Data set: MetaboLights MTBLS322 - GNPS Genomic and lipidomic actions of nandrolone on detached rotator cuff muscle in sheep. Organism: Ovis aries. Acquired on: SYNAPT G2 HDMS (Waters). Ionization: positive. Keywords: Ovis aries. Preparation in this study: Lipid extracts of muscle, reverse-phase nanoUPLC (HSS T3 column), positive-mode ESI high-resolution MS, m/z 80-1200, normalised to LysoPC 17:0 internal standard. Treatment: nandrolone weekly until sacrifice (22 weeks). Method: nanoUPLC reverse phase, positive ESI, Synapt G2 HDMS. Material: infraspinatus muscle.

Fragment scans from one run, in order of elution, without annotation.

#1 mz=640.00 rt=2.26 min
mz 91.055 y 100
mz 119.086 y 47
mz 86.097 y 36
mz 184.074 y 19
mz 89.060 y 12
mz 92.058 y 7
mz 81.071 y 5
mz 149.024 y 5
mz 227.200 y 5
mz 117.071 y 5
mz 95.050 y 5
mz 118.123 y 5
mz 120.089 y 5
mz 133.086 y 5
mz 87.045 y 4
mz 98.985 y 4
mz 95.086 y 3
mz 255.232 y 3
mz 93.070 y 3
mz 240.269 y 2
mz 85.102 y 2
mz 109.102 y 2
mz 111.044 y 2
mz 83.086 y 2
mz 268.301 y 2
mz 107.086 y 2
mz 109.065 y 2
mz 97.102 y 2
mz 99.045 y 2
mz 114.092 y 2
mz 83.050 y 2
mz 105.045 y 2
mz 100.113 y 2
mz 87.100 y 2

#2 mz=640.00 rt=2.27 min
mz 91.055 y 100
mz 119.086 y 52
mz 86.097 y 39
mz 184.074 y 24
mz 89.060 y 12
mz 92.058 y 7
mz 149.024 y 6
mz 117.070 y 6
mz 133.086 y 6
mz 118.123 y 6
mz 227.201 y 5
mz 120.089 y 5
mz 95.086 y 5
mz 81.071 y 5
mz 98.985 y 4
mz 95.050 y 4
mz 87.045 y 4
mz 87.101 y 3
mz 93.070 y 3
mz 255.232 y 2
mz 83.086 y 2
mz 240.268 y 2
mz 83.050 y 2
mz 109.102 y 2
mz 111.045 y 2
mz 105.071 y 2
mz 107.086 y 2
mz 85.102 y 2
mz 114.092 y 2
mz 283.263 y 1
mz 100.113 y 1
mz 268.300 y 1
mz 97.065 y 1
mz 105.045 y 1
mz 80.051 y 1
mz 99.045 y 1

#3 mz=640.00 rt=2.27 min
mz 91.055 y 100
mz 119.086 y 50
mz 86.097 y 44
mz 184.074 y 18
mz 89.060 y 10
mz 92.058 y 7
mz 118.123 y 6
mz 117.070 y 5
mz 149.023 y 5
mz 95.050 y 5
mz 227.200 y 5
mz 133.086 y 5
mz 81.071 y 4
mz 120.089 y 4
mz 87.045 y 4
mz 95.086 y 3
mz 98.985 y 3
mz 255.233 y 3
mz 87.101 y 3
mz 93.070 y 3
mz 83.086 y 2
mz 240.269 y 2
mz 83.050 y 2
mz 109.102 y 2
mz 114.092 y 2
mz 268.299 y 1
mz 103.055 y 1
mz 100.113 y 1
mz 85.102 y 1
mz 111.044 y 1
mz 99.045 y 1
mz 101.120 y 1
mz 109.065 y 1
mz 105.070 y 1
mz 105.045 y 1
mz 109.076 y 1

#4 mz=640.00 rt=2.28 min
mz 91.055 y 100
mz 86.097 y 50
mz 119.086 y 50
mz 184.074 y 21
mz 89.060 y 11
mz 92.058 y 8
mz 149.024 y 7
mz 118.123 y 6
mz 117.070 y 6
mz 120.089 y 5
mz 81.071 y 5
mz 133.086 y 5
mz 227.200 y 5
mz 95.050 y 4
mz 98.985 y 4
mz 87.045 y 3
mz 95.086 y 3
mz 255.233 y 3
mz 93.071 y 3
mz 87.100 y 2
mz 83.086 y 2
mz 240.268 y 2
mz 100.112 y 2
mz 268.301 y 2
mz 107.086 y 2
mz 111.045 y 1
mz 101.120 y 1
mz 83.050 y 1
mz 109.102 y 1
mz 105.070 y 1
mz 114.092 y 1
mz 185.077 y 1
mz 85.029 y 1
mz 115.055 y 1
mz 99.045 y 1
mz 97.065 y 1

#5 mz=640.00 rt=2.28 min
mz 91.055 y 100
mz 86.097 y 58
mz 119.086 y 52
mz 184.074 y 20
mz 89.060 y 10
mz 92.058 y 7
mz 118.123 y 7
mz 149.023 y 6
mz 117.070 y 6
mz 120.089 y 5
mz 227.200 y 5
mz 81.071 y 4
mz 87.100 y 4
mz 95.050 y 4
mz 133.086 y 4
mz 87.045 y 4
mz 95.086 y 3
mz 98.985 y 3
mz 100.113 y 3
mz 240.268 y 2
mz 255.232 y 2
mz 93.070 y 2
mz 101.120 y 2
mz 105.070 y 2
mz 83.086 y 1
mz 268.301 y 1
mz 185.077 y 1
mz 103.055 y 1
mz 99.045 y 1
mz 104.063 y 1
mz 85.102 y 1
mz 111.044 y 1
mz 97.065 y 1
mz 85.029 y 1
mz 283.264 y 1
mz 107.086 y 1

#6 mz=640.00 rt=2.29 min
mz 91.055 y 100
mz 86.097 y 76
mz 119.086 y 50
mz 184.074 y 18
mz 89.060 y 10
mz 118.123 y 9
mz 92.058 y 7
mz 117.070 y 6
mz 120.089 y 5
mz 149.023 y 5
mz 133.086 y 4
mz 95.050 y 4
mz 227.201 y 4
mz 87.100 y 4
mz 87.045 y 4
mz 81.071 y 3
mz 100.113 y 3
mz 101.121 y 3
mz 98.985 y 3
mz 95.086 y 3
mz 255.233 y 2
mz 240.269 y 2
mz 93.071 y 2
mz 83.086 y 2
mz 104.063 y 1
mz 268.301 y 1
mz 111.045 y 1
mz 109.102 y 1
mz 97.065 y 1
mz 105.070 y 1
mz 107.086 y 1
mz 103.055 y 1
mz 85.029 y 1
mz 83.050 y 1
mz 332.333 y 1

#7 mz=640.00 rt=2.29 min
mz 91.055 y 100
mz 86.097 y 92
mz 119.086 y 52
mz 184.074 y 18
mz 118.123 y 12
mz 89.060 y 8
mz 92.058 y 7
mz 87.100 y 6
mz 117.070 y 6
mz 120.089 y 6
mz 149.024 y 5
mz 227.201 y 4
mz 100.113 y 4
mz 133.086 y 3
mz 101.120 y 3
mz 81.071 y 3
mz 87.045 y 3
mz 95.050 y 2
mz 95.086 y 2
mz 240.269 y 2
mz 93.070 y 2
mz 98.985 y 2
mz 255.233 y 2
mz 268.301 y 1
mz 83.086 y 1
mz 111.044 y 1
mz 104.063 y 1
mz 332.331 y 1
mz 212.237 y 1
mz 185.077 y 1

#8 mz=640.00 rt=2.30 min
mz 91.055 y 100
mz 86.097 y 98
mz 119.086 y 52
mz 184.074 y 15
mz 118.123 y 12
mz 89.061 y 9
mz 92.058 y 7
mz 87.101 y 6
mz 117.070 y 5
mz 120.089 y 5
mz 100.113 y 4
mz 149.023 y 3
mz 133.086 y 3
mz 81.070 y 3
mz 95.050 y 3
mz 101.121 y 3
mz 227.201 y 3
mz 87.045 y 3
mz 103.055 y 2
mz 95.086 y 2
mz 98.985 y 2
mz 93.071 y 2
mz 268.300 y 2
mz 240.270 y 1

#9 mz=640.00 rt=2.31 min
mz 86.097 y 100
mz 91.055 y 67
mz 119.086 y 37
mz 184.074 y 13
mz 118.123 y 12
mz 89.060 y 5
mz 92.058 y 5
mz 87.100 y 5
mz 117.070 y 4
mz 100.113 y 4
mz 120.089 y 4
mz 101.121 y 4
mz 149.024 y 3
mz 133.086 y 2
mz 81.071 y 2
mz 227.201 y 2
mz 87.045 y 2
mz 95.050 y 2
mz 98.985 y 2
mz 95.086 y 2
mz 93.070 y 1
mz 240.268 y 1
mz 103.055 y 1
mz 255.232 y 1

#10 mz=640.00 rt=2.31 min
mz 86.097 y 100
mz 91.055 y 67
mz 119.086 y 36
mz 118.123 y 11
mz 184.074 y 11
mz 87.100 y 5
mz 92.058 y 5
mz 89.061 y 4
mz 117.071 y 4
mz 120.089 y 4
mz 100.113 y 3
mz 101.121 y 3
mz 149.024 y 3
mz 87.045 y 2
mz 133.086 y 2
mz 81.071 y 2
mz 240.269 y 2
mz 95.050 y 1
mz 93.071 y 1
mz 98.985 y 1
mz 227.200 y 1

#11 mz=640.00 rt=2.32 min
mz 86.097 y 100
mz 91.055 y 61
mz 119.086 y 35
mz 118.123 y 11
mz 184.074 y 10
mz 87.101 y 5
mz 117.070 y 4
mz 100.113 y 4
mz 92.058 y 4
mz 101.121 y 3
mz 120.089 y 3
mz 89.060 y 3
mz 149.024 y 2
mz 133.086 y 2
mz 240.270 y 1
mz 81.071 y 1
mz 98.985 y 1
mz 87.045 y 1
mz 227.201 y 1
mz 95.086 y 1

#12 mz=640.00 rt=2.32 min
mz 86.097 y 100
mz 91.055 y 51
mz 119.086 y 31
mz 118.123 y 12
mz 184.074 y 8
mz 87.100 y 5
mz 92.058 y 4
mz 101.121 y 4
mz 100.113 y 4
mz 117.070 y 3
mz 120.089 y 3
mz 89.060 y 3
mz 149.023 y 2
mz 133.086 y 2
mz 81.071 y 1
mz 95.050 y 1
mz 95.086 y 1
mz 87.045 y 1
mz 93.071 y 1
